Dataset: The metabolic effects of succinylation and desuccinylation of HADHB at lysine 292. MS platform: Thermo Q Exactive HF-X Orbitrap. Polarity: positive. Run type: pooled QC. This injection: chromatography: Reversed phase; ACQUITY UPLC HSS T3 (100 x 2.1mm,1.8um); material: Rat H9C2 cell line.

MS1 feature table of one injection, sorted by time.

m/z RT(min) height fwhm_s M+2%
278.1753 6.06 1.5e6 4 -
171.1376 6.06 1.3e6 5 -
140.0684 6.06 1.2e6 21 -
283.1903 6.06 1.1e6 9 -
195.0650 6.06 1.1e6 23 -
108.0812 6.07 4.6e6 302 -
158.9863 6.07 1.4e6 12 -
151.0968 6.07 1.1e6 19 -
152.0163 6.07 7.9e5 5 -
109.0227 6.08 1.9e6 10 -
120.0810 6.08 1.3e6 21 -
281.2663 6.08 1.2e6 8 -
106.0502 6.08 1.0e6 8 -
313.2361 6.08 8.4e5 17 -
447.2007 6.10 2.9e6 7 -
322.2586 6.10 2.7e6 4 -
258.2063 6.10 2.2e6 4 -
325.1682 6.10 2.0e6 8 -
327.2145 6.10 1.7e6 8 -
184.1695 6.10 9.4e5 6 -
299.3054 6.11 2.1e6 6 -
179.1434 6.11 1.0e6 18 -
221.1897 6.11 1.0e6 17 -
611.1829 6.11 8.2e5 10 -
112.0508 6.11 8.2e5 9 -
89.0240 6.11 8.1e5 6 -
209.0803 6.11 7.9e5 3 -
196.0171 6.11 7.9e5 6 -
366.2859 6.12 5.7e6 5 -
286.2745 6.12 2.7e6 9 -
213.1962 6.12 1.7e6 4 -
371.2399 6.12 1.5e6 5 -
583.3250 6.12 1.4e6 21 -
229.1794 6.12 1.4e6 8 -
217.1217 6.13 6.3e6 4 -
369.3523 6.13 3.1e6 46 -
410.3106 6.13 2.7e6 4 -
268.2629 6.13 1.8e6 8 -
721.5589 6.13 1.7e6 12 -
453.3687 6.13 1.4e6 3 -
454.2930 6.13 1.1e6 6 -
95.0444 6.13 1.0e6 10 -
277.1789 6.13 1.0e6 8 -
307.1893 6.13 9.4e5 9 -
342.3078 6.13 7.5e5 14 -
94.5460 6.13 7.4e5 3 -
301.0831 6.15 3.4e6 3 -
192.1381 6.15 3.1e6 5 -
242.2112 6.15 2.4e6 5 -
151.1118 6.15 2.3e6 17 -
169.1224 6.15 1.7e6 8 -
191.1070 6.15 1.4e6 7 -
202.9695 6.15 1.3e6 23 -
285.2059 6.15 9.5e5 14 -
114.0554 6.15 7.9e5 7 -
475.2383 6.16 4.8e6 5 -
123.1170 6.16 3.8e6 6 -
83.0667 6.16 1.4e6 17 -
200.2374 6.16 1.2e6 13 -
313.2742 6.16 7.5e5 11 -
267.1953 6.17 3.1e6 12 -
302.2702 6.17 1.9e6 7 -
315.1433 6.17 1.8e6 5 -
134.0683 6.17 1.3e6 4 -
223.0963 6.17 1.2e6 5 -
254.2111 6.17 1.1e6 4 -
151.0754 6.17 1.1e6 4 -
432.2120 6.18 3.5e6 6 -
453.1881 6.18 3.1e6 4 -
466.2918 6.18 3.1e6 10 -
731.5456 6.18 1.6e6 10 -
525.2978 6.18 1.5e6 5 -
311.2218 6.18 1.3e6 17 -
601.3361 6.18 1.2e6 19 -
177.0550 6.18 1.2e6 4 -
518.2861 6.18 1.1e6 17 -
703.6523 6.18 8.0e5 4 -
121.0285 6.18 7.9e5 8 -
448.2314 6.20 8.5e6 4 -
527.3184 6.20 2.6e6 30 -
716.5610 6.20 1.7e6 10 -
137.0961 6.20 1.5e6 12 -
291.1590 6.20 1.2e6 7 -
146.0964 6.20 1.1e6 5 -
270.2066 6.21 7.6e6 4 -
275.1616 6.21 4.9e6 4 -
113.0600 6.21 3.2e6 6 -
432.2391 6.21 2.8e6 5 -
460.2701 6.21 2.3e6 4 -
275.1861 6.21 2.3e6 5 -
437.1928 6.21 1.3e6 3 -
351.2735 6.21 1.1e6 6 -
281.1382 6.21 1.1e6 4 -
298.2375 6.21 1.1e6 4 -
239.1637 6.21 1.0e6 18 -
368.3002 6.21 1.0e6 8 -
127.0756 6.21 9.1e5 7 -
335.2785 6.21 8.6e5 19 -
279.1946 6.21 8.3e5 10 -
346.3321 6.22 5.8e6 6 -
